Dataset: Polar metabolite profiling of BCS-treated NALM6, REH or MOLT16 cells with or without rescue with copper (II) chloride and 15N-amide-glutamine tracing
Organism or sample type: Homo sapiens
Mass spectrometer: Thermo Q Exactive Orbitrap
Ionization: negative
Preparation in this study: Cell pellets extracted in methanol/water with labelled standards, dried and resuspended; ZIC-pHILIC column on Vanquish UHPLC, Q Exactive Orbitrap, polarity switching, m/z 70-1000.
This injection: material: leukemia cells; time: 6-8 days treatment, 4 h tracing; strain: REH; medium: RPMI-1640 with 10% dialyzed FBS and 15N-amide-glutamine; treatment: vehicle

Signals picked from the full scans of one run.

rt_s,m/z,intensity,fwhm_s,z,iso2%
557,352.061,1.7e7,21,1,-
557,175.044,3.3e6,9,-,-
559,373.039,1.2e7,24,-,-
559,86.001,3.5e6,13,-,-
560,175.026,4.2e9,23,1,1
560,115.005,8.7e7,23,-,-
560,87.009,2.4e7,14,-,-
560,358.047,1.1e7,26,-,-
560,71.014,4.3e6,12,-,-
560,112.990,3.4e6,29,-,-
562,351.058,1.3e8,21,-,-
562,127.005,1.0e7,23,-,-
562,113.026,7.4e6,22,-,-
562,261.073,4.3e6,12,-,-
563,331.073,1.3e7,48,-,-
563,174.965,1.2e7,16,-,-
565,175.020,7.2e7,6,-,-
565,175.018,3.9e7,9,-,-
565,99.009,3.6e6,46,-,-
565,351.042,3.3e6,4,-,-
566,359.044,4.3e7,25,1,3
566,116.009,4.0e6,22,-,-
569,175.032,7.4e7,6,-,-
569,175.034,2.6e7,7,-,-
569,175.019,2.6e7,6,-,-
569,175.036,1.2e7,6,-,-
569,257.981,4.8e6,3,1,19
572,174.018,1.9e7,6,-,-
572,111.010,3.2e6,57,-,-
573,175.019,8.5e6,9,-,-
576,367.052,4.0e7,23,-,-
576,385.063,1.1e7,25,1,-
576,277.057,5.9e6,29,-,-
576,534.124,5.1e6,9,1,7
576,305.052,3.2e6,24,-,-
578,375.038,9.9e6,31,1,4
578,393.049,3.1e6,29,-,-
578,182.011,3.0e6,36,-,-
579,368.056,5.5e6,22,1,4
579,146.047,1.5e8,12,1,1
579,128.037,2.5e7,13,1,-
579,96.970,4.5e6,7,-,-
579,257.982,4.4e6,3,1,4
581,244.060,3.8e6,15,-,-
581,214.050,3.1e6,13,-,-
582,138.021,7.8e6,17,1,-
582,182.060,5.9e6,16,1,-
583,309.019,3.0e6,15,1,-
585,94.981,7.0e6,10,-,-
586,96.970,4.5e6,10,-,-
588,174.042,9.5e6,12,1,-
589,132.032,7.8e6,12,1,-
591,94.981,7.3e6,7,-,-
594,503.056,9.4e7,13,1,8
594,153.998,5.9e7,16,1,5
594,304.062,4.8e7,13,1,4
594,506.059,5.8e6,13,1,9
595,347.039,4.1e6,10,-,-
596,435.079,7.9e6,16,1,5
597,171.008,3.4e7,13,1,-
597,675.070,3.0e6,10,1,10
598,363.034,4.0e6,14,-,-
598,89.025,2.9e6,4,1,9
599,75.009,1.7e7,10,1,-
599,94.981,6.9e6,16,-,-
602,164.058,9.6e6,20,1,-
605,87.009,2.2e7,4,-,-
607,85.030,4.9e6,9,-,-
608,145.016,6.3e6,10,-,-
608,117.021,3.5e6,7,-,-
611,607.073,7.4e6,13,-,-
611,83.014,3.6e6,9,-,-
612,606.076,3.7e6,13,-,-
613,608.071,6.0e6,13,1,-
613,257.982,4.2e6,3,1,16
614,145.016,6.4e6,6,-,-
615,87.009,5.8e7,10,-,-
615,99.009,1.5e7,12,1,-
615,277.944,1.1e7,17,1,9
615,94.981,6.5e6,13,-,-
615,83.014,5.0e6,4,-,-
615,392.037,3.0e6,22,1,6
617,117.021,5.5e6,12,-,-
617,71.014,3.6e6,13,-,-
617,89.025,3.2e6,16,-,-
618,391.034,2.2e7,21,-,-
618,390.037,5.7e6,22,-,-
618,191.021,2.4e8,20,1,-
618,209.031,8.7e7,20,1,-
618,409.044,5.6e7,20,1,-
618,401.058,5.3e7,17,1,-
618,419.069,4.7e7,16,1,4
618,427.054,4.4e7,20,1,4
618,165.042,2.2e7,23,1,2
618,408.048,1.5e7,20,-,-
618,101.025,1.2e7,23,-,-
618,426.058,1.1e7,20,-,-
618,384.051,4.5e6,17,1,4
620,147.032,1.9e8,22,1,1
620,129.021,1.4e8,22,1,-
